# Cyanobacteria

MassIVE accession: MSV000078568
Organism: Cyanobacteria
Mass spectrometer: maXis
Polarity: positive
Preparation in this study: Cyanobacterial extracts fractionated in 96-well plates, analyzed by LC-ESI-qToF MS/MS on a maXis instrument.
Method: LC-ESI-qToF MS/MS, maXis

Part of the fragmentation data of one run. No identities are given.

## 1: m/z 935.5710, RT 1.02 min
strong (>30%): 158.9628 226.9512 465.2243 476.2545 503.2448 534.2598 535.2604 579.2590 580.2626 638.2708

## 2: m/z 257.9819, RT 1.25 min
strong (>30%): 178.9449 179.9618
medium (5-30%): 134.9562 136.8998 178.0223 186.9776 189.1665 196.9589 207.1741 237.9899

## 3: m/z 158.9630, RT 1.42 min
strong (>30%): 97.9955 107.0004
medium (5-30%): 99.9916 116.0038 116.9760 118.0079 137.0016 137.9987 141.9711 146.0078

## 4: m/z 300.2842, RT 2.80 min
strong (>30%): 97.0285 109.0999 140.1430 162.9726 196.0996 210.1563 217.0754 235.1667 242.9793 263.7270

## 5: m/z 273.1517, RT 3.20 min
strong (>30%): 109.0998 135.0852 160.1378 176.0121 197.1347 201.1696 203.1040 271.1231 271.1878
medium (5-30%): 134.9742

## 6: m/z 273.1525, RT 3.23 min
strong (>30%): 135.0806 203.1029 230.1110 271.1305 271.1914
medium (5-30%): 144.9968 170.0452 181.1210 232.1178 259.0491

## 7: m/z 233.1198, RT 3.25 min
strong (>30%): 133.0998 147.0797 149.0948 158.1515 159.1168 171.1170 187.1471 191.1410 215.1452 217.1474

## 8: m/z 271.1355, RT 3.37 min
strong (>30%): 147.1208 155.0536 202.0214 229.2170 231.0851 243.9077 251.1975 251.2416 269.1436 269.2029

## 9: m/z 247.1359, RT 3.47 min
strong (>30%): 193.1218 207.1377
medium (5-30%): 163.0720 164.0841 178.1007 191.1023 204.1072 208.1382 218.0645 245.0759

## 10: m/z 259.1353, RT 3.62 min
strong (>30%): 137.0564 159.0518 179.9672 181.1271 182.1244 196.9785 197.9714 201.1173 241.2173 257.0990

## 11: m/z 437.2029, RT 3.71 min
strong (>30%): 135.0851 201.0436 247.0975 270.1658 319.1555 333.2019 361.1624 362.1718 417.1704 435.2403

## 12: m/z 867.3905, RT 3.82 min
strong (>30%): 453.1682
medium (5-30%): 437.1890 438.2100 454.1696
weak (<5%): 161.1090 179.1390 393.1186 441.2204 448.1538 455.1676

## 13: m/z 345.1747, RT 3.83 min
strong (>30%): 101.0051 115.0752 129.9853 247.1169 263.1184 308.8024 312.1374 327.1056 343.0802 343.1900

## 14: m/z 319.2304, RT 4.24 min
strong (>30%): 111.0773 167.0899 180.9515 195.1042 231.8904 239.1674 242.1142 273.1148 274.9169 299.1487

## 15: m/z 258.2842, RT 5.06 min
strong (>30%): 169.0837 181.1285 189.1620 195.9883 207.1772 238.0934 239.1017 239.1510 241.1589 256.2193

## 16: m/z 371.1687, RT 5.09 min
strong (>30%): 133.0849 293.2056 327.1940 328.1995 329.1691 329.2037 330.1706 369.1616 369.2036 369.2440

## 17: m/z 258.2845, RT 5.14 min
strong (>30%): 123.0750 136.9331 187.0675 189.1639 195.9660 217.0933 233.0957 240.1863 256.2065 256.2993

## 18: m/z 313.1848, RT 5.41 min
strong (>30%): 133.0941 165.1226 183.0656 219.1770 230.8899 250.9736 267.0934 285.2322 311.0411 311.1569

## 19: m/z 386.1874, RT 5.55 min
strong (>30%): 196.1131
medium (5-30%): 44.9920 133.0848 197.1180 198.1104 245.9977 260.0750 261.0775 301.0139 326.9323

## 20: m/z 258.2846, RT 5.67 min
strong (>30%): 120.0840 127.1099 133.0989 197.1408 207.1704 215.1809 247.1264 250.8794 256.2632 256.3004

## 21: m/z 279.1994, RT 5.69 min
strong (>30%): 195.0998 277.2057
medium (5-30%): 143.9922 161.1319 162.9764 209.1297 216.9524 225.2263 238.1669 239.0523

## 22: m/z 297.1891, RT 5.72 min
strong (>30%): 105.0698 162.1037 211.9688 214.9142 221.1354 235.1453 252.7207 257.9874 295.1664 295.2112

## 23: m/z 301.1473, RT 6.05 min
strong (>30%): 301.1431
medium (5-30%): 119.0825 141.0718 143.8678 215.1762 240.2319 258.2851 263.7469 283.1183 285.1815

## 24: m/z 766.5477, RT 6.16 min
strong (>30%): 133.0869 165.1278 207.1398 301.1348 495.1052 525.8138 560.8772 632.9261 678.8801 685.4506

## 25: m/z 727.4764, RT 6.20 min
strong (>30%): 107.0846 187.1056 223.1345 300.2209 300.7522 311.1503 379.1889 449.1934 450.2680 451.2441

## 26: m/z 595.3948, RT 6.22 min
strong (>30%): 315.1928 316.1949 317.1159 317.2070
medium (5-30%): 301.1408 318.1118 318.2085 319.1209 321.9211 593.3166

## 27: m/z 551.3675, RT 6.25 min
strong (>30%): 143.9562 155.0808 156.0838 165.1302 223.2173 271.0729 333.1949 418.8812 479.2032 481.2662

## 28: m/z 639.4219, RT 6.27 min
strong (>30%): 155.0696 171.0626 195.1143 266.8758 301.1404 321.1469 362.2219 581.1367 601.9506 602.7957

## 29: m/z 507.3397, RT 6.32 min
strong (>30%): 226.9560 230.1139 241.1236 298.1759 309.1348 324.9028 354.7083 387.2576 446.7441 505.2503

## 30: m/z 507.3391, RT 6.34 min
strong (>30%): 125.0541 155.0686 155.0910 159.1172 217.2486 221.1439 295.1694 421.2175 426.1596 481.2407

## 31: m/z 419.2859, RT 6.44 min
strong (>30%): 149.0195 157.1049 172.0686 225.0887 293.1373 315.1896 339.1833 357.2162 417.1736 417.2462

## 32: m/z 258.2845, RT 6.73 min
strong (>30%): 127.9622 129.9874 180.8908 201.1651 205.0025 231.8935 233.0922 240.2567 256.2695 256.3143

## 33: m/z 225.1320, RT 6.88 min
strong (>30%): 147.0797
medium (5-30%): 118.0401 119.0853 120.0901 128.0648 133.0778 134.0738 145.0650 148.0840 195.1389

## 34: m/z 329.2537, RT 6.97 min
strong (>30%): 117.0698 131.0866 157.0965 159.1177 201.1611 255.1721 259.1680 265.1913 283.2062 286.3081

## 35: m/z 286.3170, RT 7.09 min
strong (>30%): 268.2990 284.2871 284.3302
medium (5-30%): 116.1108 191.0793 207.0997 214.1123 267.2172 273.2152 283.2158

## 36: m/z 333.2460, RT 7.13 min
strong (>30%): 121.0668 149.0558 206.1181 219.0678 249.8898 269.1201 278.1670 292.2050 330.9389 331.0906

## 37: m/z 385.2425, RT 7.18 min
strong (>30%): 257.1514 298.1882
medium (5-30%): 244.1423 258.1559 297.1811 299.1938 315.1908 339.1948 367.2284 383.2141

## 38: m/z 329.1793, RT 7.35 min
strong (>30%): 118.0772 173.0990 175.1501 187.1464 217.0469 241.1927 281.1855 283.2018 286.3127 327.2245

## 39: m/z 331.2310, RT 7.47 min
strong (>30%): 119.0885 135.0854 150.1394 159.1136 241.1944 256.2256 283.2055 328.2243 329.1717 329.2456

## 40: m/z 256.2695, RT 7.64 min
strong (>30%): 145.1004 149.1341 151.1118 153.0138 157.1129 163.1521 175.1547 213.1063 217.9653 250.9333

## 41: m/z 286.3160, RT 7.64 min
strong (>30%): 122.0154 165.0873 189.1614 199.1076 243.1692 257.2369 264.1618 268.3013 284.2868 284.3329

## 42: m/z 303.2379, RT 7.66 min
strong (>30%): 109.1008 123.1174 149.1320 179.1073 257.2257 285.2211 301.1332
medium (5-30%): 147.1156 195.1384 301.2256

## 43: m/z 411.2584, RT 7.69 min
strong (>30%): 207.0997 208.9512 241.1216 270.1631 335.1891 353.2072 365.2083 366.2162 393.2372 409.2394

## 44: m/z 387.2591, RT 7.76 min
strong (>30%): 217.1186 258.1570 299.1601
medium (5-30%): 209.1182 218.1231 259.1602 275.1601 300.1615 369.2371 370.2423

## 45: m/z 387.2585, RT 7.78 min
strong (>30%): 217.1194 258.1588 299.1626
medium (5-30%): 218.1280 259.1599 275.1612 300.1668 301.1757 316.1673 369.2393

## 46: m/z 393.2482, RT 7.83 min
strong (>30%): 99.0444 107.0537 142.9933 167.0361 193.9927 223.1462 243.9358 283.9531 301.2112 391.2626

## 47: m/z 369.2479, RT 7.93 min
strong (>30%): 123.1215 157.1004 181.2287 258.1441 288.9220 291.1908 298.9088 327.2292 328.2375 367.2199

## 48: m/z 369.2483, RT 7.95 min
strong (>30%): 138.0603 149.8859 167.1058 172.1290 191.0519 195.0839 209.0406 262.7143 286.1578 313.1878

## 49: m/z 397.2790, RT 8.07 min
strong (>30%): 150.0688 206.1330 231.2247 253.1543 263.3083 270.8574 351.2285 362.6580 379.2589 395.2456

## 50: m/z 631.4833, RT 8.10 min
strong (>30%): 327.2279 328.2335
medium (5-30%): 133.0646 133.0853 220.9400 226.9474 362.1468 401.1992 430.8984 442.9460

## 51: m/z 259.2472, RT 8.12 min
strong (>30%): 109.1044 115.0733 145.0453 174.0354 183.0473 202.8943 215.1362 257.1019 257.1603 257.2539

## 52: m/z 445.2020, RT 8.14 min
strong (>30%): 177.1737 199.0681 226.9503 255.9742 379.8290 384.1924 385.2039 386.3656 405.2635 442.2619

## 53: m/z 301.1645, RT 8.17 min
strong (>30%): 145.0641 223.1117
medium (5-30%): 103.0564 105.0688 165.0689 177.0679 190.0775 194.0739 208.0889 224.1126

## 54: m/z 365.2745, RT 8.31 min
strong (>30%): 222.1578 263.1615
medium (5-30%): 110.0375 193.1187 226.9489 237.1438 264.1638 347.2552 363.1633 363.2492

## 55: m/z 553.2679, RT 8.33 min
strong (>30%): 551.3563
medium (5-30%): 134.0188 261.1711 342.1627 382.2876 419.1892 476.2370 486.2878 486.3492 529.2605

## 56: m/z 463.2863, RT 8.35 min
strong (>30%): 165.0664 219.0917 243.2835 269.1172 327.9303 355.1393 414.6519 421.6888 437.2333 452.7797

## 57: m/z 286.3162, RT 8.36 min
strong (>30%): 161.0972 220.9411 284.2939
medium (5-30%): 109.1042 119.0893 145.1026 167.0439 175.1434 269.2256 280.1329

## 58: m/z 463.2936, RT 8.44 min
strong (>30%): 147.0820 226.9496 255.0953 285.1883 331.2722 345.1656 347.2579 393.2141 403.7133 461.1647

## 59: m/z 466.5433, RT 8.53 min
strong (>30%): 399.2095 400.2159
medium (5-30%): 129.9854 182.1649 195.1117 272.1455 298.1795 399.2916 401.2091 463.7839

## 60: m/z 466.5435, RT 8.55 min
strong (>30%): 131.0859 148.1197 149.0901 173.0624 242.2855 335.2658 373.8671 390.2557 438.2289 463.7798
